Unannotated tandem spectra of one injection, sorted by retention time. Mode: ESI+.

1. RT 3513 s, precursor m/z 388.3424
128.993|1.00
147.083|0.56
110.978|0.46
71.055|0.21
101.047|0.21
354.997|0.13
226.013|0.13
227.971|0.11
56.927|0.08
284.984|0.07
72.999|0.07
223.190|0.06
228.899|0.06
259.139|0.06
91.002|0.06
226.982|0.06
224.074|0.05
224.970|0.05
240.038|0.04
301.940|0.04
222.013|0.04
168.071|0.03

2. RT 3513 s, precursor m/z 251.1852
58.995|1.00
235.151|0.98
196.149|0.60
56.973|0.49
149.901|0.49
224.111|0.37
101.085|0.34
148.834|0.27
59.986|0.25
207.933|0.21
229.164|0.21
154.039|0.19
98.883|0.18
233.965|0.17
206.067|0.16
86.947|0.15
209.979|0.14
149.170|0.14
96.050|0.14
121.040|0.13
140.010|0.13
81.992|0.13

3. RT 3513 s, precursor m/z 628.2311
241.041|1.00
227.052|0.69
223.087|0.67
297.079|0.62
238.978|0.48
301.018|0.35
240.111|0.31
72.934|0.30
224.863|0.30
370.915|0.28
225.171|0.26
558.663|0.26
296.100|0.25
225.981|0.24
299.139|0.24
298.087|0.22
373.224|0.21
372.034|0.21
302.056|0.20
370.400|0.19
357.188|0.19
354.881|0.18

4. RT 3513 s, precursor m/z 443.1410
203.120|1.00
185.040|0.25
139.015|0.13
71.008|0.10
57.006|0.07
121.130|0.06
239.111|0.04
222.128|0.03
220.962|0.03
315.208|0.03
148.997|0.02
239.890|0.02

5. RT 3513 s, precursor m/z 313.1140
91.069|1.00
225.133|0.80
92.067|0.62
54.952|0.62
148.976|0.44
150.049|0.36
99.046|0.10
57.043|0.06
78.992|0.04
153.063|0.03
225.845|0.03
226.199|0.03
242.032|0.03
73.025|0.02
227.028|0.02

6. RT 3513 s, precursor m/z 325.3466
83.061|1.00
85.097|0.68
97.074|0.64
69.000|0.58
307.083|0.53
70.962|0.34
268.967|0.31
148.927|0.27
139.110|0.27
222.023|0.24
222.995|0.24
125.018|0.23
173.139|0.20
87.010|0.18
94.962|0.17
58.903|0.17
255.161|0.16
177.148|0.16
239.185|0.16
243.099|0.16
80.990|0.15
308.138|0.15

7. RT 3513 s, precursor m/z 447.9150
99.000|1.00
362.061|0.94
208.974|0.65
210.833|0.61
321.059|0.51
149.079|0.37
360.112|0.31
72.970|0.30
361.019|0.28
167.072|0.19
430.832|0.17
91.051|0.17
74.993|0.17
142.128|0.16
349.982|0.14
359.776|0.13
318.724|0.12
395.862|0.12
357.068|0.12
319.029|0.11
341.236|0.11
120.067|0.10

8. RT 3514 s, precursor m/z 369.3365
299.059|1.00
148.999|0.88
167.022|0.79
327.020|0.23
281.031|0.17
91.082|0.08
73.058|0.05
225.116|0.05
282.940|0.05
101.075|0.02

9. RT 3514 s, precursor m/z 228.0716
55.025|1.00
56.032|0.50
83.048|0.50
84.052|0.38
59.933|0.19
73.042|0.19
56.954|0.13
88.078|0.11
95.067|0.09
105.049|0.07
73.991|0.06
69.044|0.06
200.125|0.05
209.930|0.05
172.122|0.05
108.071|0.04
69.958|0.03
182.101|0.03
121.104|0.03
97.092|0.03
217.895|0.03
86.885|0.03

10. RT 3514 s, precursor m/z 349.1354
147.037|1.00
228.880|0.55
148.991|0.23
56.923|0.17
58.935|0.09
164.950|0.07
303.270|0.06
332.043|0.06
226.081|0.06
182.817|0.06
163.857|0.06
312.953|0.05
189.240|0.05
282.028|0.05
157.180|0.04
70.969|0.04
120.896|0.04
260.214|0.04
64.994|0.04
247.212|0.04
139.125|0.03
231.102|0.03

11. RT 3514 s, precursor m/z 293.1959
225.094|1.00
91.066|0.21
72.980|0.21
226.964|0.15
229.055|0.02

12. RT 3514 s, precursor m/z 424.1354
99.073|1.00
202.965|0.28
245.265|0.26
329.185|0.25
341.087|0.22
94.942|0.22
124.997|0.20
353.065|0.19
80.983|0.18
131.022|0.18
267.091|0.18
289.149|0.18
260.138|0.18
181.986|0.18
56.905|0.16
99.997|0.16
120.948|0.16
351.664|0.15
326.951|0.15
367.197|0.15
418.781|0.13
406.894|0.13

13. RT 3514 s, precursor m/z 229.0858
100.102|1.00
114.061|0.28
108.010|0.27
88.042|0.24
115.015|0.21
54.974|0.21
150.993|0.10
95.106|0.09
56.906|0.08
83.036|0.08
142.070|0.07
111.054|0.06
97.055|0.06
70.993|0.05
123.105|0.05
101.110|0.05
105.024|0.04
183.069|0.04
67.049|0.04
171.106|0.04
55.923|0.04
85.121|0.04

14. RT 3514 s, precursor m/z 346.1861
99.052|1.00
108.057|0.38
86.934|0.33
223.117|0.25
246.303|0.16
328.205|0.15
222.245|0.12
54.894|0.12
158.824|0.11
168.048|0.11
169.037|0.10
73.919|0.10
272.233|0.10
240.228|0.09
246.961|0.08
102.011|0.08
85.075|0.08
124.983|0.08
194.782|0.08
311.199|0.08
148.864|0.07
131.867|0.07

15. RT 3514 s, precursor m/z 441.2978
98.987|1.00
353.128|0.47
100.067|0.36
424.388|0.20
300.927|0.15
351.836|0.14
301.372|0.11
234.274|0.11
152.889|0.10
352.207|0.10
335.382|0.08
232.839|0.08
315.664|0.08
383.074|0.07
315.363|0.07
376.089|0.07
102.085|0.07
199.026|0.06
101.033|0.06
143.946|0.05
220.011|0.05
114.864|0.05

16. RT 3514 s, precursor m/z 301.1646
242.056|1.00
113.012|0.30
215.083|0.28
215.964|0.27
99.043|0.21
126.089|0.17
255.225|0.16
285.009|0.14
56.936|0.14
173.038|0.12
213.053|0.12
283.010|0.11
149.105|0.10
226.959|0.09
254.883|0.09
142.928|0.09
204.901|0.08
159.105|0.08
185.111|0.08
284.163|0.08
210.834|0.08
128.894|0.07

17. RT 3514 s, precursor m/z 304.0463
111.067|1.00
68.984|0.39
113.047|0.25
215.112|0.15
99.025|0.13
287.191|0.11
82.965|0.09
143.135|0.07
199.029|0.06
54.899|0.06
244.918|0.06
275.796|0.05
56.999|0.04
72.908|0.04
219.131|0.04
159.085|0.04
123.043|0.04
88.018|0.04
99.905|0.03
175.019|0.03
233.843|0.03
163.212|0.03

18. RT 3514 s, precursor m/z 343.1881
163.027|1.00
73.061|0.73
91.054|0.70
105.111|0.64
220.012|0.52
202.061|0.38
92.041|0.18
325.097|0.18
93.096|0.18
326.948|0.18
56.964|0.16
75.030|0.14
101.055|0.14
98.985|0.11
83.040|0.11
115.128|0.11
189.186|0.10
233.001|0.10
71.042|0.09
69.082|0.09
283.252|0.08
315.390|0.07

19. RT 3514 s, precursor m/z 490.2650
99.062|1.00
402.024|0.32
419.941|0.18
381.468|0.17
148.855|0.15
273.992|0.14
177.217|0.11
102.069|0.10
459.877|0.09
237.200|0.09
446.141|0.09
182.077|0.08
286.015|0.07
472.328|0.07
255.227|0.06
455.292|0.06
408.444|0.05
349.032|0.05
377.826|0.05
199.102|0.05
473.209|0.05
307.281|0.05

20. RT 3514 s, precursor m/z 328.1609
239.093|1.00
221.060|0.79
224.964|0.32
99.026|0.16
72.954|0.09
91.095|0.08
226.961|0.06
252.233|0.05
238.227|0.05
68.963|0.03
234.108|0.03
295.000|0.03
229.014|0.03
309.974|0.02
95.080|0.02
111.094|0.02
233.064|0.02
223.240|0.02
56.956|0.02
132.983|0.02

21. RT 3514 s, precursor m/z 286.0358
218.980|1.00
162.956|0.81
217.008|0.56
160.899|0.51
144.979|0.36
245.022|0.35
269.867|0.27
111.077|0.22
97.071|0.19
234.900|0.17
172.916|0.15
167.056|0.13
153.047|0.13
258.234|0.13
170.909|0.13
85.093|0.12
54.958|0.11
68.984|0.11
197.211|0.11
159.975|0.11
71.069|0.11
233.053|0.11

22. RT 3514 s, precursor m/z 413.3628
301.108|1.00
111.090|0.68
101.103|0.66
70.948|0.63
128.930|0.63
56.959|0.60
85.091|0.58
189.162|0.32
300.761|0.31
170.914|0.26
115.027|0.25
202.987|0.22
82.994|0.20
195.011|0.20
212.923|0.18
313.100|0.18
337.162|0.16
201.969|0.16
223.165|0.16
395.401|0.14
396.191|0.14
141.977|0.13

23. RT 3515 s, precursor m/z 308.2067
100.987|1.00
56.908|0.54
58.985|0.36
122.013|0.19
109.085|0.17
99.046|0.16
120.966|0.14
167.001|0.12
151.071|0.11
202.023|0.11
128.986|0.11
161.150|0.10
166.202|0.09
262.121|0.09
82.922|0.09
114.958|0.09
90.898|0.08
290.962|0.08
164.095|0.08
122.862|0.08
73.018|0.08
249.010|0.08

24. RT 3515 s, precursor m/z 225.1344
54.896|1.00
105.043|0.52
81.009|0.37
79.052|0.12
147.014|0.08
208.995|0.05
56.946|0.05
68.972|0.04
207.188|0.04
94.960|0.03
197.024|0.03
97.085|0.03
109.063|0.03
165.072|0.03
98.989|0.02
210.951|0.02

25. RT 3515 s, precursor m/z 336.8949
86.962|1.00
308.900|0.79
176.900|0.67
238.977|0.61
120.066|0.43
277.089|0.37
56.892|0.36
179.172|0.33
58.896|0.31
194.904|0.30
194.129|0.30
263.046|0.29
123.095|0.29
232.962|0.27
300.927|0.27
309.286|0.27
81.056|0.27
266.722|0.23
318.998|0.23
224.870|0.22
269.171|0.22
167.001|0.21

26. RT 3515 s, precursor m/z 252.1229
58.952|1.00
56.978|0.45
235.038|0.38
195.981|0.34
59.990|0.33
148.986|0.28
101.017|0.26
121.124|0.23
149.932|0.20
99.001|0.17
224.139|0.15
234.058|0.13
87.105|0.12
193.016|0.10
153.907|0.10
163.077|0.09
117.035|0.09
133.065|0.09
96.056|0.08
108.059|0.08
81.033|0.08
140.089|0.08

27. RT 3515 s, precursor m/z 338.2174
101.062|1.00
86.995|0.29
58.995|0.26
69.023|0.21
111.041|0.16
94.986|0.14
196.884|0.14
309.833|0.13
321.226|0.12
242.228|0.12
320.058|0.11
223.019|0.11
202.140|0.11
121.132|0.10
292.279|0.09
171.083|0.09
113.055|0.09
310.197|0.09
115.043|0.09
73.007|0.08
119.042|0.07
56.893|0.07

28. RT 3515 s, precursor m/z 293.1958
157.011|1.00
161.133|0.92
221.162|0.70
203.075|0.68
160.828|0.61
100.905|0.59
56.927|0.54
259.007|0.50
171.060|0.49
58.938|0.48
235.065|0.41
237.884|0.38
275.997|0.32
71.054|0.29
96.011|0.27
164.909|0.25
149.051|0.24
184.906|0.24
114.967|0.21
140.136|0.19
191.099|0.17
169.178|0.16

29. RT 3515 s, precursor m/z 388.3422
128.978|1.00
111.075|0.72
146.952|0.49
147.971|0.45
56.941|0.39
70.981|0.34
241.050|0.33
226.948|0.24
225.084|0.23
100.982|0.22
69.042|0.22
149.081|0.21
225.920|0.21
112.039|0.20
101.950|0.19
356.145|0.18
73.011|0.18
298.885|0.17
242.093|0.17
231.215|0.17
268.830|0.16
228.038|0.14

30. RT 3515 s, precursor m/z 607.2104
449.443|1.00
239.032|0.94
298.984|0.65
225.046|0.60
221.069|0.55
358.943|0.42
309.955|0.29
240.290|0.28
148.937|0.25
295.184|0.25
239.804|0.23
149.998|0.19
234.138|0.16
90.978|0.16
470.135|0.15
225.947|0.15
73.077|0.15
216.131|0.14
406.346|0.13
464.990|0.12
299.843|0.12
167.080|0.11

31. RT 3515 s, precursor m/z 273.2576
255.197|1.00
175.001|0.47
57.019|0.42
83.092|0.40
133.088|0.32
69.060|0.31
163.169|0.29
189.045|0.28
123.038|0.22
214.862|0.22
204.914|0.22
203.143|0.21
54.949|0.20
157.101|0.20
95.116|0.19
215.258|0.19
216.997|0.18
121.016|0.17
111.076|0.16
191.099|0.16
97.026|0.16
171.113|0.16

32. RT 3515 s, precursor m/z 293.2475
101.019|1.00
123.108|0.19
148.957|0.16
57.024|0.14
275.257|0.11
233.234|0.08
81.115|0.07
133.136|0.07
219.034|0.07
59.032|0.06
107.096|0.06
137.033|0.06
84.992|0.05
181.099|0.05
121.108|0.05
83.019|0.05
134.977|0.04
174.987|0.04
177.145|0.04
139.060|0.04
202.164|0.03
189.141|0.03

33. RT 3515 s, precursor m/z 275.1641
56.958|1.00
257.251|0.93
107.040|0.75
149.051|0.70
82.945|0.48
105.032|0.47
228.948|0.45
177.180|0.40
95.067|0.38
69.046|0.38
71.022|0.36
132.975|0.31
256.869|0.31
147.030|0.30
89.125|0.30
135.053|0.30
203.116|0.29
150.962|0.29
205.074|0.28
200.951|0.27
101.111|0.26
119.105|0.25

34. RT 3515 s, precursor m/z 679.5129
209.188|1.00
661.507|0.66
435.383|0.56
662.042|0.52
487.391|0.51
647.553|0.48
107.918|0.47
644.385|0.42
385.230|0.41
481.251|0.40
564.291|0.39
336.846|0.39
643.128|0.34
173.996|0.31
495.904|0.30
271.907|0.29
579.070|0.28
563.096|0.28
158.811|0.28
541.378|0.28
420.247|0.28
643.820|0.27

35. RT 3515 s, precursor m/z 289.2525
57.007|1.00
123.120|0.46
177.136|0.38
94.947|0.36
69.059|0.30
80.886|0.28
133.111|0.27
59.012|0.27
108.976|0.26
189.232|0.26
193.218|0.25
273.111|0.25
71.032|0.21
199.194|0.20
149.184|0.20
207.134|0.20
107.112|0.18
120.833|0.17
89.123|0.17
119.002|0.17
231.234|0.16
197.151|0.16

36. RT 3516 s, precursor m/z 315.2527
203.096|1.00
139.124|0.90
91.018|0.83
149.074|0.52
121.094|0.50
91.970|0.46
226.144|0.39
54.921|0.36
81.089|0.35
56.976|0.34
185.044|0.30
225.117|0.27
97.062|0.25
149.902|0.20
92.954|0.18
68.974|0.18
150.953|0.17
111.148|0.16
297.192|0.14
226.935|0.13
173.091|0.11
128.952|0.10

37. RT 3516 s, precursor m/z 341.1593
73.004|1.00
91.053|0.83
99.083|0.48
324.898|0.33
54.928|0.11
95.119|0.04
323.225|0.04
74.949|0.03
84.991|0.03
243.047|0.03
70.933|0.03
269.171|0.03
280.930|0.03
83.054|0.03
81.039|0.02
56.980|0.02
285.323|0.02
93.031|0.02
110.916|0.02
66.981|0.02

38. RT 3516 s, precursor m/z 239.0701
221.077|1.00
91.038|0.58
44.957|0.45
72.983|0.45
88.992|0.32
105.104|0.29
123.054|0.24
57.004|0.20
109.107|0.16
133.121|0.13
111.099|0.11
95.074|0.11
69.062|0.09
149.087|0.09
193.047|0.09
211.233|0.08
80.951|0.08
162.971|0.08
59.004|0.08
66.923|0.08
136.985|0.07
97.046|0.07

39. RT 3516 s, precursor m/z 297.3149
227.025|1.00
224.978|0.29
91.002|0.25
72.968|0.20
54.908|0.18
56.960|0.17
229.139|0.15
225.916|0.14
283.043|0.14
281.085|0.10
81.085|0.09
93.030|0.08
82.989|0.07
69.056|0.07
70.927|0.06
75.022|0.05
97.126|0.05
92.045|0.05
237.202|0.05
209.052|0.05
110.996|0.05
121.093|0.04

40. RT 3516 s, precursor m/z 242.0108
215.976|1.00
157.848|0.75
159.814|0.47
126.015|0.40
214.037|0.33
176.021|0.31
224.182|0.31
56.900|0.29
140.026|0.29
94.903|0.26
54.984|0.24
87.919|0.22
171.074|0.22
177.136|0.21
124.966|0.20
97.025|0.18
160.132|0.17
109.113|0.16
81.078|0.16
55.994|0.16
186.016|0.16
105.083|0.15

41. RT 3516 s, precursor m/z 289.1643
99.042|1.00
271.295|0.47
177.137|0.36
56.978|0.31
109.004|0.27
107.001|0.24
95.132|0.23
215.191|0.22
163.014|0.20
73.066|0.20
219.067|0.16
101.075|0.15
54.930|0.14
228.766|0.13
71.058|0.13
119.040|0.12
97.013|0.12
187.132|0.11
154.901|0.11
160.841|0.11
213.138|0.11
159.039|0.11

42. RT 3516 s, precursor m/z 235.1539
179.138|1.00
56.964|0.85
122.967|0.10
101.030|0.08
159.019|0.05
175.005|0.05
95.001|0.04
133.089|0.04
177.189|0.04
216.969|0.03
109.102|0.03
161.060|0.03
107.026|0.03
163.125|0.03
156.047|0.03
219.040|0.03
105.097|0.03
58.990|0.03
218.048|0.03
93.113|0.03
119.049|0.03
174.075|0.03

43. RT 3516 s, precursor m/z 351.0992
101.017|1.00
228.085|0.52
58.904|0.27
180.869|0.22
305.072|0.21
215.067|0.17
201.127|0.15
308.977|0.14
226.851|0.14
249.243|0.14
81.038|0.13
148.851|0.13
260.868|0.12
123.133|0.11
333.236|0.11
120.896|0.11
291.307|0.10
247.064|0.10
85.018|0.09
213.266|0.09
167.004|0.09
210.140|0.08

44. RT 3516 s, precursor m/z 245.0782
162.982|1.00
160.923|0.75
217.069|0.53
144.962|0.46
203.895|0.41
55.006|0.39
98.987|0.36
221.992|0.35
219.039|0.28
84.039|0.27
83.027|0.25
178.970|0.17
73.939|0.13
55.977|0.12
158.852|0.11
187.101|0.11
171.035|0.11
214.968|0.10
234.840|0.09
199.035|0.09
56.943|0.09
114.155|0.09

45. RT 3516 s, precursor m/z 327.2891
98.956|1.00
233.083|0.30
251.016|0.18
153.008|0.15
174.878|0.10
57.022|0.10
152.061|0.08
95.030|0.07
227.900|0.06
169.109|0.05
113.050|0.05
85.006|0.05
228.957|0.04
215.119|0.04
171.087|0.04
309.131|0.04
137.028|0.04
183.107|0.04
214.781|0.04
229.279|0.03
67.000|0.03
123.058|0.03

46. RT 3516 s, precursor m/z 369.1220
286.080|1.00
128.946|0.78
90.970|0.72
73.016|0.71
111.035|0.52
101.041|0.52
285.051|0.46
130.001|0.39
356.160|0.34
147.005|0.31
302.011|0.23
148.883|0.20
112.071|0.20
56.955|0.19
91.959|0.19
71.089|0.18
299.954|0.18
167.033|0.17
355.818|0.17
168.087|0.16
147.993|0.16
149.974|0.15

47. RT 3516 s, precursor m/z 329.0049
91.005|1.00
148.941|0.63
98.987|0.62
241.069|0.40
223.031|0.15
239.141|0.11
240.151|0.10
227.079|0.09
288.243|0.09
137.025|0.07
225.138|0.07
57.001|0.07
225.984|0.07
191.178|0.07
83.080|0.06
99.926|0.06
95.097|0.06
174.917|0.06
227.975|0.05
294.872|0.05
154.813|0.05
201.207|0.04

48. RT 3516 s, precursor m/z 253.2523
99.050|1.00
197.029|0.81
141.026|0.70
56.910|0.41
95.019|0.30
235.206|0.30
179.056|0.29
69.034|0.27
123.031|0.21
109.023|0.20
97.130|0.20
85.016|0.17
81.001|0.15
58.944|0.15
175.058|0.14
228.926|0.13
113.047|0.13
133.042|0.12
161.124|0.12
54.903|0.12
211.062|0.12
155.094|0.11

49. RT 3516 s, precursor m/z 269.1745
99.023|1.00
54.960|0.26
57.022|0.06
82.965|0.05
80.984|0.05
68.983|0.05
97.047|0.03
71.050|0.03
251.107|0.03
111.099|0.03
142.039|0.03
95.096|0.02
123.012|0.02
121.028|0.02

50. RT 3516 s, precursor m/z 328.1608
99.008|1.00
240.020|0.17
174.899|0.12
221.997|0.09
176.967|0.07
226.020|0.06
221.099|0.04
239.267|0.03
225.146|0.03
311.154|0.03
238.851|0.02
69.024|0.02
128.977|0.02

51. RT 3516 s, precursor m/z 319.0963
98.975|1.00
225.076|0.59
300.892|0.14
145.170|0.11
125.165|0.10
90.969|0.10
201.083|0.10
301.199|0.10
123.022|0.10
205.197|0.09
164.932|0.09
113.138|0.09
135.079|0.09
249.128|0.09
74.992|0.08
89.032|0.08
95.104|0.06
309.102|0.06
259.049|0.06
113.977|0.06
120.850|0.05
209.062|0.05

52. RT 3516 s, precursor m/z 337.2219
87.057|1.00
309.124|0.96
123.110|0.73
57.011|0.70
58.972|0.64
137.025|0.55
221.117|0.51
173.115|0.37
319.746|0.36
229.173|0.34
94.958|0.33
111.040|0.30
258.985|0.29
158.906|0.28
188.840|0.28
82.922|0.26
190.864|0.24
121.001|0.24
163.120|0.23
147.130|0.23
66.966|0.22
265.832|0.21

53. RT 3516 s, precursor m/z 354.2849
87.049|1.00
58.984|0.87
99.011|0.70
87.956|0.47
103.056|0.46
56.891|0.38
251.968|0.34
318.073|0.24
72.959|0.20
155.152|0.19
84.042|0.19
172.975|0.16
288.743|0.15
130.963|0.15
175.125|0.14
145.057|0.14
54.952|0.14
121.018|0.13
68.973|0.13
309.974|0.12
139.063|0.12
193.884|0.11

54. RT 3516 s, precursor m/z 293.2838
101.037|1.00
148.973|0.20
58.959|0.14
56.974|0.14
257.166|0.10
109.145|0.10
123.021|0.09
274.997|0.08
181.042|0.07
151.099|0.06
131.010|0.06
187.108|0.06
158.964|0.06
202.025|0.06
145.187|0.05
83.007|0.05
179.177|0.05
219.155|0.05
147.101|0.05
102.003|0.05
173.142|0.05
177.051|0.04

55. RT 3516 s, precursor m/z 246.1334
115.124|1.00
68.984|0.47
161.811|0.42
162.116|0.41
218.141|0.22
159.970|0.20
217.812|0.18
164.039|0.18
113.928|0.18
54.952|0.15
97.043|0.12
112.043|0.12
118.931|0.12
131.937|0.12
83.102|0.10
85.915|0.10
111.053|0.09
190.043|0.09
215.820|0.08
162.862|0.08
200.015|0.08
134.012|0.07

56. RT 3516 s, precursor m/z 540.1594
300.995|1.00
522.114|0.43
507.112|0.32
303.092|0.31
464.204|0.31
298.886|0.30
151.056|0.30
467.714|0.24
168.979|0.24
463.186|0.23
120.131|0.22
284.124|0.22
496.227|0.21
408.732|0.20
222.891|0.19
377.915|0.17
363.225|0.17
301.365|0.17
522.890|0.17
149.092|0.16
223.956|0.16
385.706|0.15

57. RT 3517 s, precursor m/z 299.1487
281.022|1.00
282.892|0.38
57.010|0.30
54.911|0.25
228.949|0.17
227.063|0.17
285.036|0.15
83.069|0.14
283.278|0.14
123.063|0.13
85.056|0.12
95.018|0.12
97.062|0.12
239.840|0.11
69.001|0.11
109.073|0.10
70.967|0.09
98.977|0.09
161.023|0.09
158.072|0.09
119.135|0.08
252.879|0.07

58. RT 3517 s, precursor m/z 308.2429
101.048|1.00
56.928|0.61
58.934|0.52
290.244|0.22
121.018|0.18
114.984|0.17
249.075|0.17
185.080|0.16
129.045|0.15
107.092|0.14
111.090|0.13
178.141|0.11
72.965|0.10
98.896|0.09
234.157|0.09
97.088|0.09
245.078|0.08
74.009|0.08
247.999|0.07
236.198|0.07
117.911|0.07
77.946|0.07

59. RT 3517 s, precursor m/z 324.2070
58.919|1.00
100.930|0.57
254.821|0.50
240.087|0.48
182.873|0.45
289.342|0.42
193.934|0.33
87.028|0.29
99.078|0.29
56.983|0.27
122.863|0.25
235.060|0.24
71.053|0.24
281.840|0.24
295.759|0.24
214.018|0.22
211.855|0.20
172.857|0.20
185.791|0.20
97.123|0.19
142.108|0.18
121.947|0.18

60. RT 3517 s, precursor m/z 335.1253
148.977|1.00
120.995|0.36
85.026|0.27
241.166|0.11
240.807|0.10
248.933|0.10
317.125|0.09
95.105|0.09
154.877|0.08
125.007|0.08
275.990|0.07
282.976|0.05
332.967|0.05
230.143|0.05
57.026|0.05
200.976|0.05
300.206|0.05
306.991|0.05
127.081|0.04
137.113|0.04
271.092|0.04
86.900|0.04

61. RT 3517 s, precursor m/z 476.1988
241.163|1.00
372.105|0.81
240.002|0.50
301.992|0.50
149.079|0.45
226.928|0.42
224.199|0.41
298.107|0.35
299.891|0.34
228.017|0.34
296.169|0.33
300.820|0.30
223.103|0.27
296.916|0.26
166.994|0.25
301.237|0.23
222.236|0.23
370.106|0.22
238.998|0.22
168.006|0.21
223.885|0.21
225.782|0.20

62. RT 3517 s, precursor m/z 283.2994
142.091|1.00
54.938|0.11

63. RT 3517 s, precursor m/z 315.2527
227.129|1.00
56.893|0.98
216.075|0.68
203.036|0.67
71.032|0.61
81.033|0.52
204.145|0.50
203.818|0.44
121.005|0.42
186.074|0.41
96.921|0.40
82.055|0.39
139.998|0.38
259.985|0.34
102.044|0.33
149.024|0.29
92.055|0.29
138.953|0.29
123.081|0.28
92.911|0.27
268.118|0.27
156.995|0.26

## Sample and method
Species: Homo sapiens
MS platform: Orbitrap Eclipse
Preparation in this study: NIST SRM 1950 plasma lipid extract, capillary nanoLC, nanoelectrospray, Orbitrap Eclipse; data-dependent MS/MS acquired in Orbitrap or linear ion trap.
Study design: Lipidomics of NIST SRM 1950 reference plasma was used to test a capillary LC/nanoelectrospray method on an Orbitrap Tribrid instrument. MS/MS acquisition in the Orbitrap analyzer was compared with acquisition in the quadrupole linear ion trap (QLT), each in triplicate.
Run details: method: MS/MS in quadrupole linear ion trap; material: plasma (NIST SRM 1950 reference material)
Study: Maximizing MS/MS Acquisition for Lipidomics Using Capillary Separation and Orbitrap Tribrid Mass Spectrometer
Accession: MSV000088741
